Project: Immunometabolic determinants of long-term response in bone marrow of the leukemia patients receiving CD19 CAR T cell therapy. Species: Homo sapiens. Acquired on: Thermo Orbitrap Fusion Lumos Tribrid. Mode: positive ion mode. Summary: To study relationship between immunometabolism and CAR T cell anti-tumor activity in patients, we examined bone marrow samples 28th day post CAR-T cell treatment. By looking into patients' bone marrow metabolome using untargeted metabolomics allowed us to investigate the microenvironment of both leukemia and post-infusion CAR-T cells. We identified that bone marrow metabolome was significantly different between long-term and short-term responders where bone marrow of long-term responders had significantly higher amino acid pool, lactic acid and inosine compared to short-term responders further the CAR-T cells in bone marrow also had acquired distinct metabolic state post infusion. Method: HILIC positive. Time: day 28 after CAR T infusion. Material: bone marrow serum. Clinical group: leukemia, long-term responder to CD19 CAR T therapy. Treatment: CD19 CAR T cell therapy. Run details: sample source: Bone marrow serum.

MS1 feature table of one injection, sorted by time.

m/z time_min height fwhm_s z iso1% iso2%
158.0125 6.45 2.3e5 25 - - -
170.1176 6.45 2.2e5 4 - - -
124.0869 6.46 8.1e5 5 - - -
257.2265 6.46 4.4e5 5 1 24 -
223.1694 6.46 1.5e5 4 - - -
140.0019 6.47 1.4e6 28 - - -
181.0285 6.47 9.0e5 28 - - -
152.0706 6.47 3.8e5 15 1 10 -
216.1707 6.48 5.6e5 3 1 8 -
200.0230 6.48 3.2e5 24 - - -
76.0756 6.48 3.1e5 3 - - -
217.1048 6.48 2.5e5 7 - - -
515.3149 6.49 3.4e5 4 1 33 -
162.9070 6.49 2.2e5 8 - - -
200.1394 6.49 1.6e5 4 - - -
114.0662 6.50 3.9e5 26 - - -
118.0651 6.51 1.8e6 2 - - -
104.0818 6.51 4.1e5 3 - - -
268.0726 6.51 2.4e5 4 - - -
296.1494 6.51 2.1e5 2 - - -
359.1246 6.51 1.7e5 7 - - -
119.0684 6.52 1.4e6 2 1 11 -
246.0907 6.52 1.2e6 4 1 10 -
200.1281 6.52 6.7e5 5 - - -
91.0541 6.52 6.2e5 2 - - -
252.0197 6.52 5.9e5 25 - - -
210.0501 6.52 4.6e5 6 - - -
371.1189 6.52 4.0e5 5 - - -
265.0576 6.52 3.9e5 3 - - -
139.9878 6.52 2.8e5 12 - - -
294.1339 6.52 2.7e5 24 - - -
537.8790 6.52 2.7e5 26 - - -
205.0456 6.52 1.9e5 5 - - -
309.9754 6.52 1.6e5 4 - - -
228.0198 6.53 4.5e5 17 - - -
337.1427 6.53 2.4e5 5 - - -
388.0883 6.53 2.2e5 4 - - -
408.1798 6.53 1.8e5 6 - - -
220.1081 6.54 1.5e6 7 1 12 -
118.1226 6.54 1.3e6 5 - - -
91.0542 6.54 1.2e6 4 - - -
132.0524 6.54 8.0e5 3 - - -
163.0536 6.54 7.3e5 7 - - -
370.1154 6.54 5.9e5 5 - - -
130.0651 6.54 5.7e5 4 - - -
210.9931 6.54 4.7e5 22 - - -
211.0535 6.54 4.3e5 6 - - -
535.1945 6.54 3.0e5 4 - - -
157.0760 6.54 2.8e5 4 - - -
102.0464 6.54 2.7e5 5 - - -
276.1806 6.54 2.5e5 4 - - -
536.1980 6.54 2.4e5 4 1 57 -
409.1266 6.54 2.3e5 2 - - -
93.0699 6.54 1.7e5 5 - - -
229.0039 6.54 1.7e5 23 - - -
218.0925 6.55 1.5e6 4 1 16 -
221.0922 6.55 1.3e6 9 1 14 -
132.0807 6.55 1.2e6 2 - - -
170.0599 6.55 9.9e5 3 - - -
149.0597 6.55 9.0e5 5 - - -
150.0630 6.55 8.9e5 5 - - -
249.0610 6.55 8.6e5 4 1 15 -
131.0491 6.55 8.5e5 4 - - -
107.0491 6.55 8.1e5 4 - - -
108.0524 6.55 7.0e5 5 - - -
145.0760 6.55 6.3e5 4 - - -
92.0575 6.55 5.6e5 4 - - -
409.1869 6.55 5.5e5 2 - - -
143.0729 6.55 5.3e5 3 - - -
336.0487 6.55 4.9e5 5 - - -
145.0840 6.55 4.6e5 4 - - -
117.0573 6.55 4.4e5 4 - - -
335.0457 6.55 4.2e5 5 - - -
206.0945 6.55 3.5e5 4 - - -
219.0765 6.55 3.2e5 2 - - -
119.0729 6.55 3.2e5 3 - - -
348.9866 6.55 3.0e5 3 - - -
369.1120 6.55 3.0e5 5 - - -
157.9746 6.55 3.0e5 11 - - -
115.0542 6.55 2.8e5 3 - - -
308.1476 6.55 2.7e5 3 - - -
168.0863 6.55 2.7e5 5 - - -
283.0304 6.55 2.5e5 5 - - -
446.1369 6.55 2.4e5 4 - - -
264.0543 6.55 2.3e5 6 - - -
142.0652 6.55 2.3e5 4 - - -
127.0978 6.55 2.3e5 6 - - -
408.1231 6.55 2.3e5 3 - - -
160.0757 6.55 1.9e5 3 - - -
186.9931 6.55 1.8e5 4 - - -
196.1261 6.55 1.7e5 6 - - -
191.0897 6.55 1.5e5 5 - - -
389.0920 6.55 1.5e5 4 - - -
199.0012 6.56 1.1e6 13 - - -
122.0811 6.56 4.3e5 7 - - -
202.1187 6.56 2.2e5 4 - - -
282.0272 6.56 2.1e5 4 - - -
203.0814 6.56 1.9e5 5 - - -
98.0713 6.56 1.8e5 16 - - -
204.0197 6.56 1.7e5 7 - - -
159.1127 6.58 1.6e6 6 - - -
200.9966 6.58 4.8e5 12 - - -
139.0502 6.58 5.3e5 2 - - -
230.1864 6.58 3.5e5 2 - - -
231.0741 6.59 3.0e5 2 - - -
622.2492 6.60 4.6e5 5 - - -
242.0700 6.60 3.4e5 5 - - -
399.3260 6.60 2.8e5 5 - - -
192.0655 6.61 1.7e6 4 - - -
131.0895 6.61 1.4e6 2 - - -
495.1264 6.61 8.3e5 3 - - -
143.8640 6.61 5.6e5 5 - - -
623.2530 6.61 4.9e5 5 - - -
178.2877 6.62 1.8e6 3 - - -
203.1503 6.62 1.1e6 6 - - -
263.1279 6.62 1.0e6 3 - - -
94.0651 6.62 9.2e5 3 - - -
136.0756 6.62 6.8e5 5 - - -
261.2173 6.62 5.9e5 5 - - -
102.0549 6.63 1.5e6 5 - - -
188.1394 6.63 1.1e6 6 - - -
501.1344 6.63 6.0e5 6 - - -
128.0706 6.63 5.2e5 6 - - -
313.0615 6.63 3.1e5 5 - - -
346.2451 6.63 2.7e5 3 - - -
142.2640 6.63 2.4e5 4 - - -
281.1385 6.64 6.1e5 5 - - -
144.3398 6.64 5.8e5 6 - - -
98.0964 6.64 4.8e5 5 - - -
142.2616 6.64 4.5e5 6 - - -
145.9773 6.64 4.0e5 6 - - -
72.0807 6.64 3.6e5 6 - - -
82.0651 6.65 3.9e5 7 - - -
184.0903 6.69 1.8e6 4 - - -
199.1011 6.69 2.9e5 2 - - -
169.0668 6.69 2.4e5 2 - - -
131.0834 6.69 1.9e5 2 - - -
301.1695 6.70 4.1e5 2 - - -
220.1808 6.70 2.0e5 6 - - -
166.0865 6.71 1.4e6 6 - - -
178.2890 6.71 4.3e5 5 - - -
126.1025 6.71 4.2e5 5 - - -
177.1347 6.71 3.8e5 5 - - -
162.1238 6.71 2.9e5 5 - - -
116.7194 6.71 2.6e5 4 - - -
533.2547 6.71 2.1e5 13 - - -
247.1766 6.71 2.0e5 3 - - -
335.2792 6.71 1.9e5 10 - - -
119.0830 6.72 1.8e6 5 - - -
216.0543 6.72 4.2e5 4 - - -
273.1213 6.72 3.9e5 3 - - -
158.0404 6.72 2.8e5 3 - - -
308.2797 6.72 2.0e5 11 - - -
119.4765 6.72 1.9e5 5 - - -
74.0964 6.73 1.3e6 18 - - -
131.1178 6.73 6.7e5 2 - - -
287.0457 6.73 2.6e5 5 - - -
89.0345 6.74 7.8e5 3 - - -
532.2515 6.74 6.5e5 12 - - -
217.1048 6.74 3.3e5 10 - - -
144.1139 6.74 1.9e5 6 - - -
104.1070 6.75 4.3e5 13 - - -
265.1117 6.75 3.2e5 3 - - -
80.9478 6.75 1.9e5 10 - - -
202.2165 6.75 1.8e5 9 - - -
83.0603 6.76 6.7e5 7 - - -
87.0997 6.76 5.5e5 3 - - -
114.0914 6.76 3.4e5 4 - - -
260.1493 6.76 3.2e5 3 - - -
88.0757 6.76 3.1e5 5 - - -
291.2532 6.76 2.4e5 13 - - -
330.0714 6.76 1.9e5 2 - - -
102.0913 6.76 1.9e5 11 - - -
202.1186 6.76 1.7e5 6 - - -
269.0995 6.76 1.5e5 9 - - -
140.0019 6.77 1.4e6 6 - - -
381.1056 6.77 6.8e5 3 1 20 -
240.1020 6.77 4.2e5 3 1 23 -
308.0895 6.77 3.0e5 3 - - -
265.1771 6.77 2.9e5 13 - - -
397.0796 6.77 2.3e5 3 - - -
158.0672 6.77 2.0e5 12 - - -
122.0811 6.77 4.1e5 3 - - -
108.0477 6.77 2.5e5 3 - - -
487.3376 6.77 2.5e5 3 - - -
245.0371 6.77 2.2e5 10 - - -
275.1102 6.77 1.7e5 7 - - -
158.1539 6.77 1.6e5 8 - - -
84.0807 6.78 1.1e6 4 - - -
118.1224 6.78 7.9e5 8 - - -
83.0603 6.78 6.6e5 3 - - -
278.1387 6.78 5.1e5 10 - - -
80.1309 6.78 5.0e5 25 - - -
88.0756 6.78 4.7e5 3 - - -
179.0048 6.78 3.1e5 3 - - -
377.1665 6.78 2.7e5 12 - - -
80.0494 6.78 2.5e5 6 - - -
111.0553 6.78 2.1e5 12 - - -
171.1492 6.78 2.0e5 13 - - -
113.0821 6.78 1.9e5 10 - - -
344.2066 6.78 1.6e5 5 - - -
223.1078 6.79 1.4e6 4 1 13 -
176.0659 6.79 7.1e5 5 - - -
231.0840 6.79 5.5e5 4 - - -
145.0759 6.79 5.0e5 6 - - -
148.0968 6.79 3.6e5 5 - - -
144.9820 6.79 3.5e5 9 - - -
294.1339 6.79 3.0e5 7 - - -
359.1246 6.79 2.5e5 6 - - -
180.0492 6.79 1.7e5 5 - - -
226.1803 6.79 1.6e5 7 - - -
79.0416 6.79 1.6e5 6 - - -
203.0526 6.80 1.4e6 3 1 6 -
75.0553 6.80 4.4e5 7 - - -
266.1388 6.80 2.7e5 7 1 19 -
664.3692 6.80 2.5e5 3 - - -
248.0428 6.80 1.8e5 5 - - -
445.1776 6.80 1.8e5 10 - - -
252.0198 6.81 5.4e5 9 - - -
162.9070 6.81 3.5e5 7 - - -
111.0165 6.81 3.4e5 6 - - -
157.9746 6.81 2.9e5 8 - - -
301.0614 6.81 2.5e5 5 - - -
537.8790 6.81 2.5e5 7 - - -
407.1384 6.81 2.0e5 4 - - -
285.0945 6.81 1.8e5 7 - - -
140.0019 6.82 1.7e6 5 1 5 -
181.0285 6.82 9.7e5 10 1 10 -
218.0925 6.82 4.5e5 6 - - -
98.0712 6.82 4.3e5 8 - - -
163.0536 6.82 4.0e5 5 - - -
210.9931 6.82 3.9e5 9 - - -
200.0230 6.82 3.3e5 10 - - -
203.0815 6.82 3.2e5 6 - - -
158.0124 6.82 2.5e5 7 - - -
128.0706 6.82 2.3e5 7 - - -
228.1959 6.82 2.0e5 10 - - -
180.9785 6.82 1.8e5 8 - - -
238.1437 6.82 1.6e5 9 - - -
199.0012 6.83 1.3e6 9 1 7 37
125.1073 6.83 8.6e5 5 1 10 -
588.2649 6.83 5.9e5 3 1 34 -
501.1344 6.83 5.9e5 3 1 25 -
88.0757 6.83 5.7e5 2 - - -
329.0980 6.83 5.2e5 3 - - -
98.0964 6.83 4.9e5 4 - - -
112.0618 6.83 4.2e5 6 - - -
439.1598 6.83 4.0e5 5 1 28 -
160.0968 6.83 3.9e5 3 - - -
149.0960 6.83 3.1e5 11 - - -
104.9923 6.83 2.6e5 7 - - -
139.9879 6.83 2.4e5 10 - - -
91.0502 6.83 2.1e5 6 - - -
421.1496 6.83 2.0e5 4 - - -
554.9050 6.83 1.9e5 10 - - -
153.0658 6.83 1.9e5 3 - - -
156.1131 6.83 1.7e5 6 - - -
194.1176 6.83 1.6e5 9 - - -
202.1802 6.83 1.6e5 7 - - -
152.0706 6.83 1.6e5 8 - - -
229.0038 6.83 1.6e5 6 - - -
130.0975 6.84 1.1e6 5 - - -
126.1364 6.84 7.7e5 23 - - -
263.1279 6.84 5.5e5 2 - - -
517.1078 6.84 4.1e5 2 - - -
281.1385 6.84 4.0e5 2 - - -
237.0871 6.84 4.0e5 2 - - -
139.1230 6.84 2.8e5 12 - - -
97.0760 6.84 2.7e5 11 - - -
100.0869 6.84 2.0e5 7 - - -
99.0553 6.84 1.7e5 9 - - -
495.1261 6.85 1.3e6 2 - - -
533.0815 6.85 4.1e5 2 - - -
225.2075 6.85 1.8e5 7 - - -
273.1923 6.86 4.1e5 2 - - -
208.0137 6.87 1.8e6 2 - - -
94.9296 6.87 1.3e6 9 - - -
233.0789 6.87 9.8e5 13 - - -
220.9415 6.87 8.4e5 3 - - -
403.9681 6.87 5.6e5 2 - - -
305.9910 6.87 4.9e5 3 - - -
241.9980 6.87 4.8e5 4 - - -
316.0945 6.87 4.3e5 2 - - -
373.2348 6.87 4.1e5 10 - - -
243.0015 6.87 3.9e5 3 - - -
280.8654 6.87 3.8e5 2 - - -
424.2825 6.87 3.6e5 10 - - -
164.9351 6.87 3.2e5 6 - - -
332.0896 6.87 2.9e5 2 - - -
261.0735 6.87 2.9e5 3 - - -
237.8915 6.87 2.9e5 6 - - -
277.1048 6.87 2.7e5 13 - - -
437.2069 6.87 1.9e5 3 - - -
410.8797 6.87 1.7e5 2 - - -
310.8475 6.88 1.2e6 6 - - -
317.9239 6.88 4.7e5 2 - - -
506.8013 6.88 3.7e5 6 - - -
168.9489 6.88 3.6e5 5 - - -
114.8929 6.89 8.8e5 12 - - -
279.0933 6.89 5.2e5 25 - - -
504.8038 6.89 4.5e5 6 - - -
408.8244 6.89 3.0e5 6 - - -
192.9065 6.89 2.8e5 6 - - -
532.8448 6.90 1.8e6 5 1 14 14
630.8224 6.90 1.0e6 4 - - -
140.9363 6.90 9.8e5 5 - - -
178.2875 6.90 7.1e5 2 - - -
334.8735 6.90 3.6e5 4 - - -
604.7790 6.90 2.4e5 4 - - -
612.8493 6.90 2.0e5 5 - - -
116.8909 6.90 1.9e5 7 - - -
288.8892 6.90 1.8e5 6 - - -
416.8561 6.90 1.7e5 5 - - -
434.8675 6.91 1.7e6 5 1 10 -
178.2896 6.91 7.8e5 3 - - -
273.1364 6.91 4.7e5 9 - - -
83.2229 6.91 4.7e5 5 - - -
728.7987 6.91 4.0e5 3 - - -
83.2244 6.91 3.7e5 5 - - -
220.9017 6.91 3.5e5 5 - - -
210.8728 6.91 2.9e5 6 - - -
312.8451 6.91 2.3e5 6 - - -
166.9507 6.92 1.7e6 6 - - -
318.8787 6.92 9.9e5 5 - - -
362.9048 6.92 8.2e5 6 - - -
79.9897 6.92 4.4e5 6 - - -
264.9278 6.92 3.8e5 6 - - -
190.9120 6.92 2.7e5 8 - - -
320.8771 6.92 2.5e5 3 - - -
122.9246 6.92 2.2e5 4 - - -
83.7237 6.92 1.9e5 3 - - -
83.7225 6.92 1.8e5 4 - - -
460.8820 6.92 1.7e5 6 - - -
406.8268 6.93 4.7e5 6 - - -
708.8278 6.93 2.1e5 4 - - -
77.9263 6.93 1.9e5 5 - - -
486.8379 6.93 1.8e5 5 - - -
512.8739 6.94 1.0e6 6 - - -
290.8840 6.94 8.7e5 6 - - -
372.8293 6.94 5.9e5 6 - - -
514.8721 6.94 4.2e5 5 - - -
610.8510 6.94 3.9e5 6 - - -
470.8059 6.94 3.6e5 6 - - -
330.7878 6.94 1.7e5 7 - - -
318.9185 6.95 1.5e6 7 - - -
178.8735 6.95 9.4e5 9 - - -
392.9064 6.95 6.7e5 4 - - -
232.8110 6.95 4.2e5 12 - - -
374.8272 6.95 2.4e5 6 - - -
267.1106 6.96 1.7e6 3 1 14 5
294.9296 6.96 5.8e5 6 - - -
312.9023 6.96 4.7e5 6 - - -
300.9466 6.96 4.6e5 3 - - -
189.0524 6.96 3.8e5 13 - - -
186.1125 6.96 3.0e5 3 - - -
332.0896 6.96 2.8e5 6 - - -
164.9463 6.96 2.7e5 11 - - -
233.9932 6.96 2.5e5 5 - - -
132.0209 6.96 2.0e5 3 - - -
314.8982 6.96 1.9e5 4 - - -
224.0683 6.96 1.8e5 2 - - -
96.9277 6.96 1.7e5 4 - - -
304.0949 6.96 1.6e5 4 - - -
329.2090 6.97 4.6e5 7 1 19 -
274.9099 6.97 1.9e5 4 - - -
120.9662 6.97 1.8e5 11 - - -
343.2243 6.97 2.5e5 11 1 25 -
202.9693 6.97 2.2e5 13 - - -
196.1081 6.97 1.6e5 3 - - -
160.0369 6.98 6.1e5 3 - - -
323.9471 6.98 3.0e5 4 - - -
139.9146 6.98 1.9e5 17 - - -
119.0896 6.99 2.7e5 9 - - -
104.1069 7.00 4.5e5 17 - - -
202.1550 7.00 3.3e5 6 - - -
102.0372 7.01 1.4e6 5 1 4 -
140.0018 7.01 1.2e6 4 - - -
209.9962 7.01 8.7e5 5 - - -
89.0345 7.01 6.3e5 9 - - -
265.1770 7.01 2.5e5 17 - - -
502.1921 7.01 2.4e5 4 1 25 -
102.0549 7.01 2.1e5 8 - - -
100.0869 7.01 2.0e5 9 - - -
307.9735 7.01 1.8e5 5 - - -
104.0528 7.02 4.9e5 4 - - -
148.0427 7.02 2.7e5 5 - - -
194.0223 7.02 2.0e5 5 - - -
132.1018 7.03 6.1e5 16 - - -
146.0812 7.04 1.5e6 5 1 5 -
195.0531 7.04 1.4e6 5 1 8 7
194.8548 7.04 3.9e5 11 - - -
125.0822 7.04 3.5e5 6 - - -
100.0756 7.04 2.1e5 15 - - -
128.0705 7.04 1.6e5 11 - - -
83.0603 7.05 9.1e5 5 - - -
125.1073 7.05 8.6e5 6 1 10 -
150.0774 7.05 6.3e5 4 - - -
198.0696 7.05 5.1e5 5 - - -
116.0818 7.05 3.7e5 3 - - -
258.1701 7.05 3.3e5 5 - - -
